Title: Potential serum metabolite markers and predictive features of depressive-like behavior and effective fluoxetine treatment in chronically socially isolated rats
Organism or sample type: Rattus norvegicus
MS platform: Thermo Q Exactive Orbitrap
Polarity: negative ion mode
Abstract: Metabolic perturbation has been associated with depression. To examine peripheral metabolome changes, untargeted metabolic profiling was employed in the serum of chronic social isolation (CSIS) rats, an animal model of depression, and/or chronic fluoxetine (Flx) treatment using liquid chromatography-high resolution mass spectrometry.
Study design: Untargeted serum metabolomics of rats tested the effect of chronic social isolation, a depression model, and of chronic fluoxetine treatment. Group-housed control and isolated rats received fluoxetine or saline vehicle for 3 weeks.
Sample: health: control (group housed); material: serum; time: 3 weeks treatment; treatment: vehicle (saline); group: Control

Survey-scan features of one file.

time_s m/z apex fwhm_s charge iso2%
256 64.7492 1.5e4 16 - -
256 134.0386 1.4e4 20 - -
256 297.0615 1.4e4 33 - -
256 225.0621 1.1e4 16 - -
259 512.2685 3.2e5 23 1 -
259 92.0352 2.9e5 43 - -
259 86.0002 2.7e5 16 - -
259 142.0521 1.2e5 16 - -
259 71.0139 1.0e5 53 - -
259 140.9699 8.6e4 16 - -
259 303.0722 8.5e4 23 1 34
259 166.0519 5.1e4 73 - -
259 93.0101 4.3e4 29 - -
259 138.0321 3.8e4 33 - -
259 135.0284 3.8e4 16 - -
259 150.0363 2.8e4 26 - -
259 119.9483 1.9e4 13 - -
259 556.2478 1.7e4 13 - -
259 346.1590 1.6e4 29 - -
259 215.0681 1.5e4 20 - -
259 251.0038 1.4e4 23 - -
259 165.0315 1.4e4 49 - -
259 339.1998 1.2e4 49 - -
259 378.1591 1.2e4 20 - -
259 186.0422 1.2e4 23 - -
259 231.0877 8.9e3 16 - -
262 129.0207 2.4e5 33 1 -
262 145.0783 2.3e5 17 - -
262 251.0862 8.0e4 20 - -
262 89.0293 7.8e4 78 - -
262 218.9973 5.3e4 17 - -
262 314.0816 3.7e4 13 - -
262 343.1398 1.8e4 16 - -
262 392.0480 1.6e4 20 - -
262 126.0210 1.5e4 53 - -
262 82.0303 1.5e4 20 - -
262 92.9288 1.4e4 13 - -
262 716.2785 1.3e4 16 - -
265 155.0031 2.1e5 17 1 -
265 140.0114 6.0e4 17 - -
265 317.0697 5.3e4 23 - -
265 398.1011 4.6e4 20 - -
265 231.0990 4.5e4 17 - -
265 377.1454 4.5e4 13 - -
265 89.0345 3.6e4 30 - -
265 287.0903 3.4e4 13 - -
265 405.2131 2.9e4 23 - -
265 733.2816 2.9e4 10 - -
265 287.0441 2.4e4 30 - -
265 140.9876 2.1e4 49 - -
265 183.0167 2.0e4 13 - -
265 400.0978 1.9e4 16 - -
265 179.0570 1.6e4 33 - -
265 144.9609 1.1e4 23 - -
269 227.9977 3.2e5 20 1 -
269 390.0679 2.3e5 17 1 -
269 711.3002 1.7e5 13 1 18
269 176.0573 1.6e5 17 - -
269 297.1190 7.3e4 13 - -
269 363.0491 7.3e4 17 - -
269 335.1348 6.9e4 17 - -
269 677.1058 6.5e4 17 - -
269 151.0411 6.1e4 20 - -
269 246.0078 5.7e4 17 - -
269 303.0180 5.3e4 23 - -
269 725.2782 3.9e4 13 - -
269 365.0460 2.9e4 13 - -
269 89.0356 2.7e4 20 - -
272 92.0352 2.9e5 23 - -
272 79.9560 1.5e5 26 - -
272 209.0675 7.9e4 40 - -
272 581.3332 5.6e4 20 1 -
272 483.1195 5.4e4 17 - -
272 441.0072 4.3e4 13 - -
272 60.0110 4.3e4 13 - -
272 270.1095 3.1e4 13 - -
272 145.0155 2.3e4 40 - -
272 201.0356 2.3e4 20 - -
272 351.0561 1.9e4 23 - -
275 134.8960 4.3e5 40 - -
275 136.8928 1.1e5 30 - -
275 212.0867 6.5e4 23 - -
275 199.8057 6.4e4 113 - -
275 164.8370 4.0e4 26 - -
275 89.0163 3.4e4 36 - -
275 170.8343 3.0e4 17 - -
275 169.8352 2.4e4 20 - -
275 194.0832 1.8e4 36 - -
275 191.9949 1.5e4 36 - -
275 347.9854 1.4e4 17 - -
275 119.0265 1.3e4 116 - -
279 212.0136 5.6e5 23 - -
279 112.9870 5.1e5 20 - -
279 211.9946 4.1e5 20 - -
279 79.9569 2.7e5 26 - -
279 638.0219 2.2e5 16 1 13
279 160.8430 1.7e5 23 - -
279 212.0167 1.6e5 23 - -
279 162.8401 1.5e5 26 - -
279 211.9865 1.2e5 20 1 -
279 80.9655 1.0e5 13 - -
279 74.6776 8.7e4 16 - -
279 211.9220 7.9e4 20 - -
279 188.9505 7.3e4 53 - -
279 470.0695 7.1e4 23 - -
279 327.0446 6.5e4 20 - -
279 279.9895 6.1e4 30 - -
279 409.0235 5.9e4 23 - -
279 692.1092 5.8e4 16 - -
279 360.0394 5.8e4 20 - -
279 548.1442 5.3e4 26 - -
279 491.0798 5.2e4 16 - -
279 135.8959 5.1e4 36 - -
279 504.9683 4.8e4 16 - -
279 794.3443 4.7e4 20 - -
279 389.0663 4.4e4 17 - -
279 398.9358 4.2e4 23 - -
279 163.9093 4.1e4 26 - -
279 718.5211 3.0e4 30 - -
279 179.8834 2.9e4 26 - -
279 80.9639 2.4e4 30 - -
279 165.9070 2.1e4 77 - -
279 77.0392 2.0e4 16 - -
279 125.8745 2.0e4 36 - -
279 104.0446 1.7e4 86 - -
279 137.8931 1.3e4 30 - -
279 127.8715 1.1e4 20 - -
279 128.9300 1.0e4 33 - -
282 132.0467 4.7e5 20 1 -
282 229.9766 3.1e5 20 1 -
282 79.9573 2.8e5 17 - -
282 132.8691 2.0e5 20 - -
282 496.2738 1.9e5 36 1 -
282 388.0344 1.5e5 20 1 -
282 345.0551 1.0e5 20 - -
282 709.2845 6.8e4 23 1 -
282 885.0840 5.2e4 20 - -
282 152.0363 4.9e4 17 - -
282 399.0503 3.1e4 26 - -
282 187.8618 2.9e4 40 - -
282 168.8373 2.7e4 20 - -
282 498.1006 2.7e4 23 - -
285 108.0468 5.7e4 20 - -
285 115.0163 3.9e4 23 - -
285 132.9014 3.3e4 30 - -
285 210.9944 3.1e4 30 - -
285 167.8377 2.6e4 23 - -
285 512.0841 2.2e4 20 - -
285 309.9698 2.1e4 20 - -
285 81.9530 1.4e4 13 - -
285 311.9275 1.3e4 30 - -
285 150.9925 1.2e4 30 - -
288 137.0368 4.1e5 17 1 -
288 387.0505 1.5e5 17 - -
288 677.0304 5.6e4 26 1 -
288 445.0019 4.8e4 17 - -
288 93.0466 4.6e4 13 - -
288 350.0452 4.6e4 13 - -
288 431.0768 4.1e4 10 - -
288 167.0359 9.1e3 37 - -
292 446.9938 3.7e5 33 1 9
292 115.0050 1.4e5 63 - -
292 195.8115 1.0e5 113 - -
292 246.9918 8.1e4 20 - -
292 299.0772 6.8e4 20 - -
292 462.9677 4.1e4 13 - -
292 269.9610 3.9e4 40 - -
292 144.0466 1.4e4 23 - -
292 343.1396 1.4e4 50 - -
295 92.0352 2.9e5 33 - -
295 218.0674 1.2e5 23 - -
295 296.9798 1.1e5 13 - -
295 199.0386 6.8e4 20 - -
295 294.1018 6.3e4 23 - -
295 206.0135 6.0e4 13 - -
295 157.0265 5.4e4 13 - -
295 173.0576 4.7e4 17 - -
295 154.0157 3.1e4 27 - -
295 567.3173 2.9e4 20 - -
295 531.1503 2.8e4 17 - -
295 293.1240 2.6e4 30 - -
299 134.0485 2.8e5 17 - -
299 130.0522 1.4e5 23 1 -
299 156.9644 1.1e5 17 - -
299 254.9999 6.1e4 20 - -
299 259.0182 5.6e4 17 - -
299 358.9553 3.7e4 17 - -
299 409.0337 3.2e4 13 - -
299 150.0362 2.7e4 50 - -
299 398.1011 2.5e4 33 - -
299 255.0924 2.1e4 17 - -
299 375.1939 2.0e4 20 - -
299 531.8538 1.8e4 20 - -
299 118.0173 1.5e4 87 - -
299 176.9945 9.7e3 24 - -
302 63.7466 7.6e4 23 - -
302 220.9767 5.8e4 20 - -
302 323.0707 5.6e4 17 - -
302 176.0183 3.3e4 20 - -
302 339.9589 2.7e4 17 - -
